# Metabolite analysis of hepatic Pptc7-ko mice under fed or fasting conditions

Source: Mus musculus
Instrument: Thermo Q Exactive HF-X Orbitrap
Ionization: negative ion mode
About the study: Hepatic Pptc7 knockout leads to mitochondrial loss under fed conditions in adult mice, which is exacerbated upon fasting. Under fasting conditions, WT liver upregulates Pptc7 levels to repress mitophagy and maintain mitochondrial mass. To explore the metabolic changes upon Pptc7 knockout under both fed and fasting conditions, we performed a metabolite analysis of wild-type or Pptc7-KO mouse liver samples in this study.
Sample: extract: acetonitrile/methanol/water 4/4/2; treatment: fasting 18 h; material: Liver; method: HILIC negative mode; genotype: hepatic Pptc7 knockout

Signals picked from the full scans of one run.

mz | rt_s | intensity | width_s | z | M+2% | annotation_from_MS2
232.9789 | 30 | 6.2e6 | 2 | - | - |
393.2779 | 30 | 5.3e6 | 2 | - | - |
301.2175 | 31 | 3.4e8 | 3 | 1 | - |
434.2376 | 31 | 1.9e8 | 2 | 1 | - |
473.2184 | 31 | 1.0e8 | 3 | 1 | 5 |
389.2911 | 31 | 9.4e7 | 2 | 1 | - |
678.4860 | 31 | 7.0e7 | 2 | - | - |
676.4701 | 31 | 3.3e7 | 2 | 1 | - |
351.0545 | 31 | 2.3e7 | 3 | 1 | - |
385.2366 | 31 | 1.5e7 | 2 | - | - |
448.2740 | 31 | 8.5e6 | 5 | 1 | - |
341.1791 | 31 | 8.5e6 | 3 | 1 | - |
372.2758 | 31 | 7.5e6 | 2 | - | - |
303.2331 | 31 | 5.6e8 | 2 | 1 | 2 |
299.2018 | 31 | 3.3e8 | 2 | 1 | - |
432.2216 | 31 | 2.9e8 | 2 | 1 | - |
388.2531 | 31 | 1.2e8 | 3 | 1 | - |
410.2374 | 31 | 4.8e7 | 2 | 1 | - |
331.2645 | 31 | 4.3e7 | 2 | - | - |
309.2801 | 31 | 4.2e7 | 2 | - | - |
408.2216 | 31 | 4.1e7 | 3 | 1 | 38 |
337.3114 | 31 | 2.8e7 | 2 | - | - |
280.1226 | 31 | 2.6e7 | 2 | - | - |
674.4547 | 31 | 2.2e7 | 2 | - | - |
267.1141 | 31 | 1.9e7 | 2 | - | - |
695.4539 | 31 | 1.8e7 | 2 | - | - |
390.2695 | 31 | 1.8e7 | 3 | - | - |
656.5018 | 31 | 1.5e7 | 2 | - | - |
717.4379 | 31 | 1.4e7 | 2 | 1 | - |
436.2538 | 31 | 1.2e7 | 2 | - | - |
658.5173 | 31 | 1.1e7 | 2 | 1 | - |
239.1288 | 31 | 8.9e6 | 2 | - | - |
412.2540 | 31 | 8.1e6 | 2 | - | - |
363.2524 | 31 | 7.6e6 | 2 | - | - |
456.2033 | 31 | 7.4e6 | 3 | - | - |
449.1740 | 31 | 6.9e6 | 2 | - | - |
654.4865 | 31 | 6.7e6 | 2 | - | - |
715.4221 | 31 | 6.6e6 | 2 | - | - |
311.2955 | 31 | 6.4e6 | 2 | - | - |
416.2845 | 31 | 6.0e6 | 2 | - | - |
695.3973 | 31 | 5.8e6 | 2 | - | - |
288.0371 | 31 | 5.7e6 | 3 | - | - |
327.2332 | 32 | 1.6e9 | 2 | 1 | 2 | FA 22:6, C22H32O2 [M-H]-
281.2487 | 32 | 5.6e8 | 2 | 1 | - |
279.2331 | 32 | 5.6e8 | 2 | 1 | - |
283.2644 | 32 | 3.0e8 | 2 | 1 | 2 |
386.2375 | 32 | 1.9e8 | 2 | 1 | - |
275.1438 | 32 | 1.9e8 | 2 | 1 | 1 |
248.1327 | 32 | 1.9e8 | 2 | 1 | 4 |
329.2488 | 32 | 1.4e8 | 2 | 1 | - |
362.2374 | 32 | 9.2e7 | 2 | 1 | - |
356.1903 | 32 | 7.5e7 | 3 | 1 | 4 |
384.2218 | 32 | 5.4e7 | 2 | 1 | - |
360.2217 | 32 | 4.7e7 | 2 | 1 | - |
305.2488 | 32 | 3.2e7 | 2 | 1 | - |
702.4863 | 32 | 3.1e7 | 2 | 1 | - |
208.1010 | 32 | 2.8e7 | 2 | - | - |
382.2061 | 32 | 2.1e7 | 2 | 1 | - |
307.2644 | 32 | 1.5e7 | 2 | - | - |
409.2374 | 32 | 1.1e7 | 2 | - | - |
400.2164 | 32 | 9.0e6 | 2 | - | - |
269.2489 | 32 | 6.7e6 | 2 | - | - |
228.0004 | 32 | 6.5e6 | 3 | - | - |
402.2320 | 32 | 6.1e6 | 2 | - | - |
255.2331 | 32 | 6.2e8 | 2 | 1 | 1 |
273.9852 | 32 | 8.4e7 | 3 | 1 | 9 | C9H8NO5S2-
332.1902 | 32 | 7.6e7 | 2 | 1 | - |
354.1746 | 32 | 7.4e7 | 2 | 1 | 5 |
253.2174 | 32 | 6.3e7 | 2 | 1 | - |
330.1746 | 32 | 6.2e7 | 3 | 1 | - |
277.2175 | 32 | 6.1e7 | 2 | 1 | - |
358.2060 | 32 | 5.7e7 | 2 | 1 | - |
334.2060 | 32 | 2.4e7 | 2 | 1 | - |
234.1169 | 32 | 1.9e7 | 2 | - | - |
225.1859 | 32 | 1.7e7 | 2 | - | - |
251.2017 | 32 | 1.7e7 | 2 | - | - |
227.2016 | 32 | 1.4e7 | 3 | - | - |
261.1280 | 32 | 1.3e7 | 2 | - | - |
353.3063 | 32 | 1.0e7 | 2 | - | - |
344.1902 | 32 | 9.8e6 | 2 | - | - |
294.1383 | 32 | 7.6e6 | 2 | - | - |
325.2176 | 32 | 7.5e6 | 2 | - | - |
351.2210 | 32 | 6.8e6 | 3 | - | - |
669.4389 | 32 | 6.5e6 | 2 | 1 | - |
241.2173 | 32 | 5.5e6 | 2 | - | - |
380.1901 | 32 | 5.5e6 | 2 | - | - |
172.9908 | 33 | 6.1e7 | 4 | 1 | 5 | C6H6O4S [M-H]-
223.1702 | 33 | 1.7e7 | 2 | 1 | - |
344.1538 | 33 | 1.4e7 | 3 | - | - |
297.2436 | 33 | 1.3e7 | 3 | - | - |
249.1860 | 33 | 9.0e6 | 2 | - | - |
352.1589 | 33 | 8.3e6 | 3 | - | - |
112.9847 | 33 | 4.4e9 | 3 | 1 | - |
248.9604 | 33 | 1.5e8 | 2 | 1 | - |
226.9783 | 33 | 1.5e8 | 2 | 1 | - |
150.0011 | 33 | 1.0e8 | 2 | 1 | 4 |
68.9947 | 33 | 7.0e7 | 3 | - | - |
384.9354 | 33 | 2.3e7 | 2 | 1 | - |
154.9730 | 33 | 1.6e7 | 2 | - | - |
764.5514 | 33 | 1.2e7 | 2 | - | - |
264.9343 | 33 | 1.0e7 | 2 | - | - |
197.9628 | 33 | 9.8e6 | 2 | - | - |
306.1745 | 33 | 9.2e6 | 2 | - | - |
328.1588 | 33 | 8.8e6 | 3 | 1 | - |
372.1850 | 33 | 7.6e6 | 3 | - | - |
405.2285 | 33 | 6.6e6 | 3 | - | - |
199.1700 | 33 | 5.4e6 | 4 | - | - |
321.0439 | 34 | 1.2e8 | 2 | 1 | - |
736.5202 | 34 | 6.6e7 | 2 | 1 | - |
157.1227 | 34 | 2.8e7 | 2 | - | - |
98.9481 | 34 | 2.7e7 | 3 | - | - |
627.4999 | 34 | 2.6e7 | 2 | - | - |
304.1589 | 34 | 1.6e7 | 3 | - | - |
520.9104 | 34 | 1.2e7 | 2 | - | - |
202.0539 | 34 | 9.0e6 | 2 | - | - |
100.9451 | 34 | 8.3e6 | 3 | - | - |
492.2789 | 34 | 5.8e6 | 2 | - | - |
346.1696 | 34 | 1.2e7 | 2 | - | - |
129.0549 | 34 | 1.1e7 | 3 | - | - |
362.1645 | 34 | 8.6e6 | 3 | - | - |
316.1225 | 34 | 8.3e6 | 2 | - | - |
271.2281 | 34 | 6.4e6 | 3 | - | - |
302.1434 | 34 | 6.2e6 | 2 | - | - |
494.2954 | 34 | 5.6e6 | 2 | - | - |
242.1761 | 35 | 1.4e8 | 2 | 1 | - | C13H24NO3-
228.1604 | 35 | 1.2e7 | 2 | - | - |
385.2236 | 35 | 9.5e6 | 3 | 1 | - |
293.1767 | 35 | 9.5e6 | 2 | - | - |
244.1377 | 35 | 9.1e6 | 2 | - | - |
239.1653 | 35 | 8.9e6 | 2 | - | - |
270.2077 | 35 | 8.6e6 | 2 | - | - |
241.1809 | 35 | 6.8e6 | 2 | - | - |
256.1919 | 35 | 6.7e6 | 2 | - | - |
329.1907 | 35 | 6.7e7 | 8 | 1 | 5 |
297.1345 | 35 | 2.3e7 | 3 | - | - | C15H21O6-
200.1289 | 35 | 1.1e7 | 2 | - | - |
619.2896 | 35 | 7.6e6 | 2 | 1 | - |
194.9883 | 36 | 1.6e7 | 8 | 1 | - |
141.0162 | 37 | 1.1e8 | 5 | 1 | 1 |
119.0341 | 37 | 1.2e7 | 59 | 1 | - |
156.9902 | 37 | 5.6e6 | 5 | - | - |
197.9628 | 37 | 1.6e7 | 8 | 1 | - |
762.5090 | 38 | 1.9e7 | 7 | 1 | 29 | PE 38:6, C43H74NO8P [M-H]-
766.5405 | 39 | 6.7e6 | 7 | 1 | 11 |
143.9907 | 39 | 6.6e6 | 10 | - | - |
146.9652 | 39 | 4.5e7 | 10 | - | - |
188.9858 | 39 | 6.0e6 | 3 | 1 | - |
885.5515 | 39 | 5.6e6 | 7 | 1 | 19 |
738.5093 | 40 | 5.5e6 | 7 | 1 | - |
273.9851 | 41 | 9.8e6 | 4 | 1 | 9 | C9H8NO5S2-
112.9847 | 42 | 1.2e9 | 6 | 1 | - |
68.9947 | 42 | 1.7e7 | 5 | - | - |
157.1227 | 42 | 8.1e6 | 3 | 1 | - |
100.9327 | 42 | 5.3e6 | 10 | - | - |
321.0440 | 43 | 2.9e7 | 4 | 1 | 4 |
112.9069 | 43 | 1.1e7 | 4 | - | - |
113.0615 | 43 | 7.1e6 | 3 | - | - |
154.9467 | 47 | 5.4e6 | 56 | - | - |
172.9573 | 48 | 2.6e7 | 56 | - | - |
89.0235 | 49 | 8.1e6 | 59 | 1 | - |
270.2077 | 50 | 5.6e6 | 4 | 1 | - |
232.8591 | 52 | 1.6e7 | 5 | - | - |
142.9525 | 52 | 6.1e6 | 3 | - | - |
138.9398 | 52 | 5.4e6 | 2 | - | - |
229.0577 | 54 | 5.2e6 | 3 | 1 | - | C7H9N4O5-
360.1965 | 55 | 7.6e6 | 9 | 1 | 4 |
297.1345 | 57 | 3.9e7 | 4 | 1 | 2 | C15H21O6-
357.1558 | 57 | 1.2e7 | 4 | 1 | 3 | C17H25O8-
124.9906 | 59 | 1.6e7 | 7 | 1 | 5 |
242.1761 | 62 | 6.1e7 | 16 | 1 | 1 | C13H24NO3-
496.2743 | 65 | 5.8e6 | 12 | - | - |
129.0549 | 66 | 1.7e7 | 9 | 1 | - |
153.9809 | 66 | 1.0e7 | 7 | - | - |
241.0829 | 69 | 7.4e6 | 8 | - | - |
111.0191 | 70 | 2.2e7 | 9 | 1 | - |
134.0464 | 70 | 8.9e6 | 18 | 1 | - | C5H4N5-
84.9502 | 72 | 1.1e7 | 5 | - | - |
82.9532 | 72 | 3.2e7 | 5 | - | - |
131.0705 | 75 | 7.4e6 | 30 | 1 | - | C6H11O3-
314.9280 | 75 | 6.6e6 | 56 | - | - |
126.9042 | 76 | 8.9e6 | 4 | - | - |
110.9571 | 78 | 2.7e7 | 6 | 1 | 9 |
110.9748 | 81 | 2.4e7 | 6 | 1 | 4 |
512.2692 | 83 | 2.3e7 | 15 | 1 | - |
310.9023 | 83 | 1.4e7 | 36 | - | - |
292.8917 | 83 | 1.2e7 | 36 | - | - |
212.0020 | 85 | 5.7e7 | 5 | 1 | 4 | C8H6NO4S-
194.0124 | 85 | 9.1e6 | 15 | 1 | 5 | C5H8NO5S-
498.2902 | 90 | 3.2e7 | 20 | - | - |
227.0672 | 91 | 6.5e6 | 10 | - | - | deoxyuridine, C9H12N2O5 [M-H]-
210.0075 | 92 | 1.7e7 | 14 | - | - | C5H8NO6S-
499.2934 | 92 | 9.3e6 | 20 | 1 | - |
146.9652 | 96 | 9.8e7 | 15 | 1 | 1 |
244.8972 | 96 | 8.7e6 | 7 | - | - |
231.9435 | 96 | 6.1e6 | 5 | - | - |
290.0632 | 96 | 5.9e6 | 13 | 1 | 2 |
143.9907 | 98 | 9.3e6 | 49 | 1 | 1 |
213.0435 | 101 | 5.2e6 | 7 | - | - |
512.2692 | 104 | 2.0e7 | 11 | 1 | - |
140.9678 | 104 | 7.1e6 | 6 | - | - | C2H5O3S2-
